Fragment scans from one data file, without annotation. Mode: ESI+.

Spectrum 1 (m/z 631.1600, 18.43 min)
348.2383 | 7
386.2538 | 8
403.2455 | 8
408.2679 | 12
439.2981 | 12
467.2393 | 11
468.0512 | 12
483.2689 | 24
484.4737 | 8
486.2443 | 7
494.2297 | 15
501.2966 | 10
502.2886 | 15
510.1629 | 14
511.1584 | 7
515.1490 | 19
517.2524 | 11
531.2984 | 8
541.0975 | 7
556.2091 | 11
557.1229 | 13
562.8903 | 11
568.3372 | 10
569.4285 | 7
570.1406 | 21
571.1247 | 11
572.1649 | 7
586.2325 | 13
587.2814 | 11
594.2914 | 9
595.4678 | 8
600.4488 | 9
612.3142 | 100
613.3210 | 40
614.3430 | 22
621.3340 | 13

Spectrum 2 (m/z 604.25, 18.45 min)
261.2914 | 9
378.2559 | 10
380.3392 | 12
417.2180 | 10
422.4694 | 16
436.2051 | 7
438.3153 | 8
441.3495 | 11
442.3097 | 8
449.0736 | 7
470.3087 | 6
472.1718 | 11
474.4637 | 13
475.2007 | 7
483.2215 | 8
486.4534 | 8
488.1314 | 18
489.1115 | 8
490.3332 | 13
504.3466 | 9
511.3257 | 10
519.3345 | 9
527.3359 | 100
529.2587 | 19
534.9763 | 11
542.1853 | 7
543.1187 | 38
544.2861 | 13
545.2917 | 13
558.9346 | 18
559.6635 | 17
561.0024 | 8
569.3482 | 8
585.3149 | 92
586.3790 | 56
587.1720 | 16

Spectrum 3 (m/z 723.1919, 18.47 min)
220.1232 | 65
381.0664 | 40
382.1940 | 48
383.2034 | 24
481.0914 | 32
482.2657 | 18
494.4075 | 12
527.1917 | 49
528.3064 | 12
560.1679 | 12
563.3835 | 12
576.6097 | 19
577.3820 | 11
578.2520 | 13
595.2410 | 14
596.2581 | 22
597.4045 | 12
604.0994 | 12
605.1304 | 14
607.1854 | 11
609.2058 | 13
610.3297 | 17
611.2960 | 14
612.2808 | 12
662.6368 | 11
663.6516 | 14
665.2719 | 13
677.9115 | 18
679.0659 | 17
680.5117 | 22
681.3308 | 31
682.3716 | 12
695.2595 | 16
706.2225 | 100
707.3141 | 97
708.3051 | 39

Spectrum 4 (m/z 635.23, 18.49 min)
367.0488 | 11
384.0659 | 9
390.3075 | 10
430.3205 | 9
453.3239 | 8
472.2774 | 24
473.4367 | 13
475.2351 | 8
486.2829 | 8
487.3362 | 20
503.1933 | 10
504.1786 | 8
505.2703 | 22
507.9732 | 8
514.2039 | 24
515.2934 | 18
518.3760 | 8
519.3897 | 13
536.2023 | 15
551.1938 | 12
561.0481 | 9
572.3490 | 14
573.3770 | 11
574.3208 | 18
575.2736 | 18
576.3933 | 24
577.3511 | 10
589.1663 | 9
590.2340 | 44
591.2038 | 18
598.2281 | 22
599.4174 | 14
616.2822 | 100
617.3176 | 57
618.1718 | 27
625.0699 | 12

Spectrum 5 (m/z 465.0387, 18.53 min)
226.2023 | 9
238.9410 | 10
242.1653 | 13
285.2721 | 9
303.2399 | 16
305.2492 | 42
308.1653 | 11
317.2028 | 10
334.1688 | 10
344.3601 | 11
347.2634 | 9
351.4204 | 9
365.2717 | 10
366.2285 | 19
381.0327 | 9
396.1025 | 12
402.0473 | 9
404.3275 | 14
405.2145 | 17
406.3635 | 16
418.2092 | 19
419.0616 | 15
420.3070 | 97
421.2162 | 10
422.3466 | 11
428.2214 | 11
429.2202 | 10
434.2611 | 56
435.2835 | 11
442.8459 | 11
446.1943 | 100
447.2853 | 74
448.2409 | 13
455.1071 | 15
456.0160 | 12
456.9441 | 13

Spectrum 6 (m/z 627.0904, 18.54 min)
284.1534 | 23
382.4126 | 12
383.1031 | 33
398.2333 | 14
441.2106 | 12
461.1553 | 24
464.2163 | 15
465.0808 | 15
467.2340 | 16
480.3506 | 17
494.5005 | 17
495.4090 | 10
497.3477 | 22
498.2520 | 19
499.3209 | 13
511.3273 | 16
512.3206 | 18
513.2253 | 18
514.3657 | 12
528.1206 | 11
543.1302 | 23
545.7057 | 10
564.3467 | 12
567.2512 | 12
580.6592 | 15
581.4379 | 12
582.4075 | 28
583.3799 | 25
584.1690 | 12
590.1796 | 14
596.0490 | 12
608.2877 | 100
609.3264 | 94
610.3970 | 31
616.9409 | 12
617.8410 | 10

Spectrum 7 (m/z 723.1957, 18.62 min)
380.0394 | 29
381.1848 | 31
461.3958 | 16
479.3125 | 10
494.2961 | 10
495.1692 | 13
520.4201 | 12
527.3070 | 28
533.8911 | 10
557.0786 | 11
558.2042 | 10
560.2522 | 12
561.1924 | 11
576.4276 | 10
593.4020 | 10
594.3378 | 24
595.3691 | 9
602.3822 | 13
603.2279 | 10
607.1841 | 15
608.2469 | 16
609.2814 | 24
610.4097 | 12
638.6194 | 12
651.6041 | 10
663.3401 | 15
677.0956 | 11
678.2593 | 16
679.4067 | 30
686.2168 | 13
687.2979 | 15
692.2341 | 12
693.3195 | 10
704.2391 | 100
705.2679 | 83
706.3951 | 33

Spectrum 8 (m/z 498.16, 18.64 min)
242.2013 | 11
304.7119 | 10
335.3163 | 25
336.2072 | 10
347.2331 | 11
350.4187 | 15
351.3856 | 21
365.1863 | 9
366.2446 | 12
368.3491 | 12
369.1913 | 26
377.1976 | 13
378.2489 | 9
380.3999 | 9
381.2699 | 10
382.1877 | 14
383.1785 | 20
384.3697 | 16
385.3071 | 13
397.4503 | 11
400.2362 | 10
423.2894 | 11
429.3242 | 31
437.0821 | 19
438.2064 | 12
451.1491 | 11
452.1446 | 11
453.3263 | 17
454.2282 | 21
467.1114 | 13
468.3054 | 12
479.1860 | 100
480.1978 | 77
481.2716 | 31
488.1171 | 19
488.9653 | 16

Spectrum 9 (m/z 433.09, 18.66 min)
140.1812 | 2
146.9914 | 4
207.1165 | 52
225.1740 | 3
242.1289 | 3
267.1998 | 9
270.2022 | 2
271.3105 | 2
297.2088 | 3
313.1906 | 6
315.2677 | 2
319.3354 | 2
326.9482 | 15
344.2146 | 3
345.2612 | 2
348.2559 | 2
364.0086 | 3
365.1794 | 100
372.1526 | 2
373.0865 | 3
387.0255 | 79
388.1601 | 3
389.1889 | 3
397.2490 | 3
402.1560 | 3
403.1534 | 2
404.1600 | 5
414.2291 | 16
415.2237 | 17
416.1195 | 5
423.1731 | 4
423.9996 | 3

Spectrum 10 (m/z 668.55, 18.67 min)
423.2029 | 10
425.2924 | 10
439.3506 | 14
440.3441 | 11
446.3304 | 11
480.9658 | 8
495.2042 | 10
505.1692 | 10
507.4735 | 8
521.0563 | 10
527.2902 | 26
536.3558 | 13
538.2508 | 16
539.2977 | 26
549.0402 | 10
552.1976 | 37
553.3716 | 13
554.3191 | 14
567.1661 | 12
568.2853 | 15
593.2844 | 9
607.4620 | 13
608.3087 | 18
609.5791 | 11
610.3820 | 10
622.3480 | 15
623.2545 | 21
624.4663 | 11
625.2961 | 13
631.3466 | 9
632.2446 | 16
638.0531 | 8
649.2201 | 100
650.2730 | 52
651.1805 | 16
652.2184 | 11

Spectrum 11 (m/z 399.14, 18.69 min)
250.1663 | 100
264.0982 | 4
265.2105 | 5
267.0857 | 3
283.3449 | 3
284.1613 | 3
285.1972 | 3
298.1517 | 45
302.2910 | 2
308.3334 | 2
331.1711 | 13
336.3045 | 7
352.2228 | 2
353.1541 | 2
354.1745 | 4
355.1746 | 2
362.0833 | 2
363.2577 | 2
380.2423 | 23
381.2572 | 17
382.1870 | 5
389.3988 | 5

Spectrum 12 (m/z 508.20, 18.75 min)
165.1351 | 8
311.3419 | 27
336.2166 | 8
336.9153 | 6
345.1472 | 9
345.8864 | 8
347.1477 | 100
355.2857 | 12
363.2170 | 7
365.1850 | 12
376.2499 | 5
380.4495 | 6
387.2649 | 11
392.1950 | 5
393.2073 | 5
394.2208 | 6
407.2043 | 13
408.2607 | 12
417.3847 | 17
418.8232 | 7
426.2462 | 13
426.9265 | 8
447.2670 | 5
448.4063 | 6
449.2139 | 7
450.3256 | 5
461.1182 | 6
463.3733 | 10
464.3530 | 7
471.2559 | 14
477.4003 | 10
478.2484 | 5
489.2694 | 52
490.2533 | 37
491.3408 | 9
498.4437 | 28

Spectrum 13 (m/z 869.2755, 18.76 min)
365.7747 | 4
367.0907 | 4
486.2776 | 4
527.2175 | 48
528.2180 | 100
529.0341 | 8
543.0977 | 5
591.3894 | 5
625.7084 | 4
628.2289 | 4
640.3864 | 5
657.3188 | 5
668.4615 | 4
708.2096 | 5
724.5220 | 5
739.2229 | 5
741.3970 | 7
742.4307 | 7
750.1616 | 4
755.9426 | 6
757.5450 | 5
796.4199 | 4
797.2767 | 4
810.3303 | 10
811.2667 | 5
824.0439 | 7
825.2452 | 5
826.3048 | 9
827.3104 | 9
835.2959 | 5
836.3873 | 6
841.5988 | 5
851.5514 | 7
852.3466 | 31
853.4089 | 43
854.4614 | 14

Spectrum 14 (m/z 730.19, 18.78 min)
225.0685 | 15
226.1749 | 72
387.1213 | 52
388.0077 | 15
407.2449 | 15
445.2156 | 24
487.1145 | 15
501.3867 | 15
509.2652 | 19
527.2301 | 100
528.2074 | 21
543.1807 | 47
549.1769 | 13
564.4367 | 15
565.2199 | 16
569.2438 | 20
582.3405 | 12
600.2567 | 17
608.8871 | 59
610.0648 | 14
612.0974 | 15
614.3583 | 12
644.8927 | 16
647.4712 | 12
655.2299 | 17
656.0519 | 16
668.9849 | 22
671.2827 | 29
682.8673 | 19
685.3601 | 26
686.4127 | 25
693.5012 | 17
694.3234 | 20
711.2825 | 84
712.3120 | 78
713.3433 | 36

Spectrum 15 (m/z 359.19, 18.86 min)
140.0565 | 100
156.0019 | 9
178.1459 | 8
211.2600 | 20
212.1104 | 9
215.2280 | 8
223.2591 | 11
227.1273 | 13
229.1805 | 11
230.1375 | 18
232.0234 | 8
241.2218 | 13
245.2106 | 42
246.1838 | 11
247.2601 | 11
259.1731 | 13
268.1639 | 11
269.2828 | 13
271.2738 | 13
274.0747 | 11
283.1997 | 9
298.0886 | 8
299.2747 | 10
300.3552 | 9
314.0942 | 20
322.2993 | 20
328.3246 | 12
329.2972 | 7
330.1806 | 7
335.8203 | 7
340.1662 | 92
341.2402 | 69
342.2945 | 70
343.3214 | 13
349.2120 | 24
351.0434 | 18

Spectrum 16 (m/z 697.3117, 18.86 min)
355.3990 | 8
429.1803 | 14
476.7308 | 6
499.1129 | 6
509.2257 | 9
511.2375 | 5
527.2113 | 100
528.2425 | 10
542.9991 | 6
549.3062 | 8
565.1522 | 6
567.2912 | 9
568.2388 | 9
576.5385 | 12
577.4282 | 7
578.4231 | 7
581.3508 | 11
582.3202 | 7
583.2759 | 9
598.3940 | 6
608.2623 | 6
612.6425 | 6
613.3472 | 6
622.2455 | 7
623.1915 | 6
628.1701 | 5
636.3302 | 8
638.0646 | 6
639.1600 | 6
652.2596 | 17
653.2196 | 9
660.4684 | 8
666.4044 | 10
678.2510 | 57
679.4009 | 34
680.4877 | 7

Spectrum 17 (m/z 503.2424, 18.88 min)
281.2002 | 7
315.1798 | 25
331.2599 | 8
339.2535 | 6
340.2780 | 11
342.1263 | 8
371.2592 | 7
373.1883 | 7
383.1985 | 6
385.3499 | 9
387.2149 | 7
388.0323 | 6
389.2195 | 7
400.8712 | 6
412.2585 | 7
413.0372 | 6
414.1649 | 7
428.0673 | 6
429.0785 | 10
430.3521 | 6
441.2268 | 6
442.1240 | 7
443.2183 | 9
445.1276 | 12
446.1667 | 7
457.2168 | 6
458.2227 | 15
459.2429 | 10
466.3661 | 13
467.3292 | 7
472.3958 | 7
484.2422 | 100
485.2187 | 40
486.2424 | 12
493.2681 | 13
494.3358 | 7

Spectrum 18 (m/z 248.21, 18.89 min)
118.1041 | 100
129.1398 | 2
131.1744 | 46
201.1453 | 6
204.1236 | 9
229.2764 | 5
230.2051 | 12

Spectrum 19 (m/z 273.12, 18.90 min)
136.0815 | 2
137.1350 | 4
156.0802 | 100
166.1051 | 12
182.1532 | 25
183.1214 | 61
184.1777 | 8
185.1022 | 2
193.1996 | 3
200.1599 | 14
201.1304 | 46
202.2006 | 6
208.1703 | 4
213.2518 | 8
226.1347 | 5
227.1746 | 3
228.2170 | 12
237.1669 | 8
254.1303 | 10
255.1669 | 14
256.1711 | 3
263.3151 | 2
264.2408 | 2

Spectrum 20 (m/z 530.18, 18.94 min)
185.1380 | 4
187.1040 | 2
203.2495 | 3
205.2428 | 2
305.1360 | 4
306.0968 | 2
307.1044 | 5
347.1251 | 40
348.1660 | 28
349.1595 | 85
350.2533 | 5
365.2146 | 38
366.2591 | 37
367.1917 | 100
368.2933 | 8
398.2820 | 2
399.6527 | 2
409.2094 | 9
414.2786 | 4
416.1622 | 3
432.2725 | 4
439.4265 | 2
445.1059 | 8
461.0296 | 5
467.2197 | 9
468.1734 | 9
469.1877 | 80
470.1624 | 8
485.3131 | 3
486.1732 | 3
493.0724 | 2
499.3014 | 4
511.1911 | 54
512.2031 | 12
513.2188 | 2
519.9635 | 16

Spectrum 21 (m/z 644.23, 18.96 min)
439.8441 | 9
458.2585 | 11
463.4254 | 9
475.2687 | 8
478.4254 | 11
480.9330 | 20
482.1093 | 12
483.3064 | 10
484.9466 | 9
511.6729 | 9
512.3238 | 13
513.2480 | 11
514.2870 | 17
515.3899 | 17
516.3234 | 9
523.2324 | 11
525.0856 | 9
528.2823 | 38
529.3074 | 18
530.3590 | 13
546.4722 | 14
557.1295 | 10
559.0136 | 9
569.1037 | 10
571.3349 | 9
574.7867 | 12
583.3853 | 18
584.9552 | 19
599.3571 | 30
600.6741 | 16
608.4631 | 10
613.3817 | 8
625.2525 | 100
626.3146 | 63
627.2344 | 21
633.7471 | 9

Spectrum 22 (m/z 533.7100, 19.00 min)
347.1867 | 12
351.2256 | 9
367.2261 | 8
369.2427 | 8
370.2141 | 15
371.2510 | 12
386.2831 | 12
401.3107 | 15
403.2913 | 16
404.2573 | 18
412.3128 | 9
413.0901 | 25
415.2242 | 11
417.2378 | 18
418.2882 | 17
419.3068 | 11
442.9808 | 15
444.2502 | 9
452.7625 | 11
472.2298 | 11
473.2987 | 33
487.3147 | 10
488.2407 | 22
489.3497 | 21
496.2827 | 16
497.2044 | 10
502.3843 | 12
503.4361 | 9
504.4341 | 12
514.3580 | 100
515.2877 | 85
516.2924 | 41
517.3257 | 8
523.4447 | 18
524.6754 | 10
525.5549 | 22

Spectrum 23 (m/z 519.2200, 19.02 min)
177.1733 | 31
226.1601 | 11
299.2676 | 19
331.1024 | 43
334.2987 | 14
347.3741 | 11
353.1587 | 12
355.3192 | 10
357.1260 | 13
367.0900 | 12
387.2287 | 21
389.0909 | 10
401.3547 | 13
402.2299 | 11
403.2804 | 18
404.2744 | 14
405.1900 | 11
420.2490 | 11
429.2894 | 20
434.2839 | 10
450.0706 | 11
451.0910 | 15
453.0184 | 11
459.2875 | 14
472.1155 | 11
474.3768 | 23
475.2905 | 10
476.2523 | 11
482.2202 | 19
483.2097 | 19
496.4132 | 12
500.2537 | 97
501.2529 | 100
502.3112 | 29
509.2227 | 12
510.0561 | 26

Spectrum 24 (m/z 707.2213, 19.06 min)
362.1616 | 74
363.1583 | 40
371.3809 | 22
483.2304 | 14
524.7159 | 24
525.4039 | 24
534.3850 | 16
542.5149 | 17
543.1941 | 54
544.3453 | 16
557.2043 | 19
571.6010 | 13
576.3290 | 14
584.3733 | 15
585.3456 | 18
586.3287 | 18
587.2050 | 24
589.3564 | 22
590.2412 | 22
591.2209 | 18
619.5607 | 16
620.7227 | 15
644.3605 | 20
645.2877 | 35
646.4121 | 16
657.7248 | 38
658.5455 | 17
659.3447 | 16
660.1627 | 34
661.2953 | 16
667.3083 | 24
685.6102 | 71
686.3770 | 75
687.3153 | 100
688.2939 | 79
689.4848 | 18

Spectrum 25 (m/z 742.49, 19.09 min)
279.2592 | 9
297.0934 | 12
337.2980 | 37
400.1009 | 10
417.2904 | 11
427.0206 | 79
428.1842 | 11
511.3030 | 11
515.4114 | 10
527.3229 | 27
529.4058 | 9
543.3672 | 9
579.2906 | 9
580.2481 | 12
594.3140 | 15
595.6058 | 10
610.2134 | 16
611.2631 | 11
612.4594 | 15
613.4290 | 12
614.3386 | 12
622.2470 | 13
626.3448 | 14
627.5699 | 20
628.4561 | 15
629.2892 | 12
652.4567 | 20
654.4792 | 10
667.1799 | 11
682.5703 | 10
697.2469 | 20
698.2960 | 33
705.3218 | 11
723.3176 | 97
724.3436 | 100
725.3242 | 55

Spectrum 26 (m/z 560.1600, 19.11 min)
333.2651 | 11
337.2649 | 18
338.2829 | 9
372.3040 | 11
379.3409 | 11
389.3788 | 8
397.2807 | 13
412.3429 | 10
427.2104 | 8
428.3002 | 13
431.2414 | 12
439.3203 | 18
442.2962 | 9
444.4324 | 20
445.3727 | 8
469.1245 | 8
471.1201 | 9
474.9002 | 13
497.3179 | 8
499.2056 | 8
500.2714 | 24
501.2562 | 9
502.2500 | 11
514.9341 | 25
515.5847 | 15
516.4059 | 10
523.0189 | 15
524.3497 | 12
529.2728 | 8
530.1701 | 9
531.3159 | 8
541.3242 | 100
542.3715 | 64
543.3141 | 19
549.8925 | 10
558.4131 | 8

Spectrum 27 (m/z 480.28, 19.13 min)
305.2260 | 13
306.2198 | 15
317.3146 | 12
318.1763 | 10
324.2361 | 8
329.2215 | 8
333.2463 | 9
348.1913 | 19
349.1519 | 12
351.1738 | 11
352.2308 | 7
359.1054 | 9
364.2289 | 11
365.2707 | 14
366.2612 | 13
367.2964 | 12
381.1420 | 9
382.3253 | 11
406.2004 | 9
410.9992 | 8
412.0029 | 7
419.0760 | 9
420.2498 | 7
421.2451 | 8
422.2016 | 8
434.1839 | 12
435.2690 | 24
436.2514 | 42
443.3277 | 16
449.2836 | 11
450.2061 | 11
461.2251 | 100
462.2240 | 81
463.1617 | 31
464.1881 | 7
471.5038 | 10

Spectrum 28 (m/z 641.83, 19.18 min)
357.1604 | 10
438.2927 | 9
467.3127 | 17
478.0782 | 10
485.1535 | 10
489.1731 | 9
491.2752 | 14
493.1387 | 35
494.5326 | 12
495.3798 | 13
509.2739 | 22
511.4246 | 24
512.3037 | 23
513.4534 | 15
521.3807 | 11
525.3268 | 35
526.3251 | 23
527.3451 | 54
528.2596 | 17
551.2097 | 11
557.0967 | 12
565.3527 | 12
566.6860 | 12
573.1617 | 11
578.4267 | 13
579.3693 | 11
581.0364 | 22
596.3367 | 13
597.2762 | 31
598.3840 | 10
604.3303 | 9
611.4296 | 15
622.3665 | 87
623.2990 | 100
624.2515 | 46
631.7832 | 18

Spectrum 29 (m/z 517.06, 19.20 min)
174.1737 | 73
246.2249 | 18
264.1628 | 45
297.3272 | 58
336.2803 | 15
345.3201 | 73
346.2530 | 21
354.1570 | 35
365.1630 | 30
370.2892 | 18
371.2502 | 12
385.3556 | 10
388.2234 | 11
397.2987 | 25
399.1140 | 18
401.2621 | 11
402.3374 | 10
403.4654 | 14
404.3315 | 10
417.4126 | 12
426.3954 | 100
427.3325 | 18
435.3607 | 70
456.3300 | 11
457.2086 | 14
470.0425 | 12
472.1863 | 20
473.3322 | 17
480.3321 | 20
481.3274 | 15
486.3398 | 26
498.2485 | 91
499.2249 | 81
500.2971 | 14
507.0743 | 26
507.7303 | 25

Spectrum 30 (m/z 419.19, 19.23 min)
163.1272 | 6
229.8411 | 6
271.3105 | 10
272.1885 | 5
273.2610 | 5
279.2958 | 6
283.1463 | 8
288.2877 | 7
289.1273 | 5
297.1025 | 17
301.2219 | 4
303.2455 | 6
304.1544 | 5
315.2385 | 51
325.0941 | 62
329.1331 | 5
330.1159 | 6
333.1149 | 100
334.0812 | 8
338.2728 | 7
350.1672 | 6
359.1067 | 6
360.0790 | 5
372.1519 | 5
373.1915 | 6
374.1683 | 8
375.2596 | 8
383.3063 | 11
388.4258 | 8
390.3248 | 6
400.2054 | 42
401.2357 | 50
402.2151 | 14
409.0675 | 6
410.0772 | 22
410.7905 | 6

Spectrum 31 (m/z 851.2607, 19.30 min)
347.2727 | 15
348.2577 | 2
365.2654 | 7
467.2541 | 4
508.3256 | 2
509.2758 | 70
510.2178 | 15
527.2319 | 35
528.3080 | 8
569.3719 | 2
629.2825 | 8
671.2589 | 98
672.3032 | 28
689.2690 | 100
690.3900 | 35
731.3376 | 12
732.2988 | 3
791.2517 | 88
792.2592 | 29
832.5272 | 4
833.3292 | 15
834.2960 | 6

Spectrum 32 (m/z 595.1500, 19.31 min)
350.1725 | 12
351.1027 | 25
364.3020 | 9
366.2083 | 16
429.1323 | 10
432.2346 | 12
434.3595 | 10
440.3170 | 9
447.4562 | 12
448.3076 | 12
459.0441 | 9
463.3038 | 12
465.1143 | 30
466.2201 | 14
474.2852 | 17
475.2550 | 8
478.2917 | 12
479.2728 | 24
480.3111 | 15
481.4238 | 11
494.9736 | 15
522.2438 | 10
526.0583 | 11
532.3877 | 18
534.2602 | 21
535.1916 | 9
536.1620 | 11
550.2952 | 31
551.1641 | 17
558.2364 | 15
564.3627 | 9
572.2881 | 9
576.2474 | 100
577.3043 | 65
578.2029 | 12
585.0861 | 24

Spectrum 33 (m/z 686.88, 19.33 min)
353.2990 | 13
358.0044 | 12
426.0922 | 11
443.0031 | 21
457.2709 | 12
496.1517 | 19
500.2065 | 12
509.1562 | 12
514.2440 | 21
516.2770 | 15
525.2944 | 10
539.3811 | 12
556.3293 | 26
557.1346 | 17
566.3359 | 13
567.2119 | 15
570.4885 | 25
571.4531 | 16
573.3159 | 12
588.5950 | 11
597.3115 | 15
598.3718 | 13
611.9647 | 19
613.1555 | 20
624.3488 | 13
625.4045 | 15
626.2729 | 21
627.1275 | 12
629.1016 | 14
641.2758 | 28
642.0784 | 26
651.0891 | 11
667.3165 | 100
668.3102 | 95
669.2745 | 53
670.2494 | 12

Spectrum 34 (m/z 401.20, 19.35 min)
140.1041 | 42
197.0951 | 3
229.2059 | 3
241.1308 | 5
250.1477 | 21
251.2200 | 23
252.2252 | 3
265.1778 | 2
271.2601 | 2
285.3121 | 4
286.1735 | 4
287.1163 | 4
298.2730 | 3
299.2289 | 11
300.1653 | 4
301.2740 | 3
302.2557 | 3
304.9121 | 3
312.1743 | 4
313.2247 | 3
332.1605 | 3
333.2314 | 4
335.2383 | 4
340.2612 | 3
341.2918 | 2
343.2029 | 6
355.2095 | 3
356.2356 | 4
357.2435 | 4
364.1721 | 2
365.3044 | 5
382.1967 | 19
383.2602 | 100
384.2457 | 6
391.3754 | 7
392.2915 | 3

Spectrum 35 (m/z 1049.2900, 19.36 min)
445.3770 | 24
543.1960 | 41
544.2240 | 46
545.3358 | 53
665.0688 | 23
689.0903 | 30
750.6547 | 17
753.9980 | 21
775.4350 | 18
862.2615 | 28
863.2679 | 19
867.5332 | 20
914.4128 | 22
916.9142 | 25
921.9993 | 19
929.3931 | 21
932.2550 | 16
951.0809 | 17
966.5226 | 17
973.2250 | 17
974.1495 | 25
975.3367 | 49
976.1068 | 20
981.7443 | 40
987.2308 | 26
1004.0194 | 27
1004.7424 | 18
1005.3824 | 100
1013.3723 | 26
1014.1771 | 40
1018.6006 | 62
1020.1183 | 19
1021.8687 | 16
1030.3315 | 76
1031.3757 | 48
1032.7177 | 32

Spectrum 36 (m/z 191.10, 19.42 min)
85.0816 | 4
112.0428 | 2
113.0952 | 4
118.0926 | 3
122.9933 | 47
127.1719 | 4
129.1006 | 7
144.1915 | 8
172.1432 | 33
173.2139 | 100
174.2020 | 23

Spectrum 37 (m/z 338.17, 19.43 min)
165.1102 | 18
166.1939 | 3
173.8795 | 2
174.9965 | 3
176.1838 | 2
183.0998 | 100
184.1814 | 4
192.1618 | 2
208.0424 | 3
216.2256 | 3
225.1878 | 3
248.1595 | 3
249.2281 | 6
256.1236 | 2
257.0760 | 2
269.1800 | 2
277.3195 | 4
278.2667 | 3
289.0035 | 5
291.0820 | 4
292.1334 | 3
293.0132 | 6
294.3135 | 5
295.3200 | 2
297.1446 | 11
301.0091 | 4
302.2841 | 3
308.1986 | 3
315.2407 | 36
319.1095 | 76
320.1167 | 27
321.1634 | 7
325.0776 | 18
328.3748 | 8

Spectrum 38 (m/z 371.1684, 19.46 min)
118.0530 | 28
200.0671 | 8
210.0941 | 8
211.2323 | 18
213.0356 | 8
226.2055 | 9
245.0144 | 10
254.1200 | 38
255.1503 | 42
256.2574 | 23
257.2732 | 9
258.2654 | 9
259.2763 | 12
265.2041 | 6
274.2971 | 8
282.1672 | 8
283.3399 | 12
284.1442 | 7
285.1030 | 9
291.3654 | 6
304.7437 | 7
305.7806 | 7
312.9080 | 12
313.7981 | 13
315.1079 | 13
327.2121 | 6
328.3185 | 19
329.2635 | 21
336.2113 | 8
337.3423 | 7
338.3582 | 9
354.1032 | 91
355.2114 | 100
356.2861 | 42
364.0501 | 8
364.8608 | 7

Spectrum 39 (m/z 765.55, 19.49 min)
261.1182 | 10
423.1481 | 23
445.1967 | 15
450.2423 | 12
492.3592 | 10
527.2491 | 32
528.2021 | 11
537.4076 | 10
540.4458 | 16
542.2468 | 74
543.2513 | 39
584.2989 | 36
585.3698 | 24
602.3047 | 10
618.4071 | 12
635.3013 | 12
636.3176 | 11
645.2260 | 10
650.4115 | 33
651.4926 | 13
673.4096 | 62
674.4648 | 10
689.2777 | 50
690.2491 | 36
691.3202 | 12
705.2270 | 27
706.2431 | 11
707.2257 | 11
720.3478 | 33
721.3961 | 20
728.3368 | 14
729.1957 | 18
730.4423 | 12
746.3010 | 67
747.2815 | 100
748.3342 | 54

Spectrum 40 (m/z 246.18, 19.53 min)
112.1416 | 11
129.1652 | 29
146.1485 | 40
147.1726 | 3
157.1047 | 11
158.1560 | 6
171.2116 | 15
172.1706 | 11
189.1518 | 9
199.1132 | 52
200.1456 | 13
201.1192 | 2
227.1628 | 8
228.1736 | 20
229.1732 | 100
236.9332 | 3

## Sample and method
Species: Bacillus
Acquired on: LTQ FT
Study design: Bacterial colonies of many Bacillus and Pseudomonas strains were analysed by nanoDESI MS/MS to build a molecular network of their metabolites. The design compares strains across two genera without treatments.
Run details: method: nanoDESI LTQ FT; material: bacterial colony
Data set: MS/MS networking guided analysis of molecule and gene cluster families - Figure 1
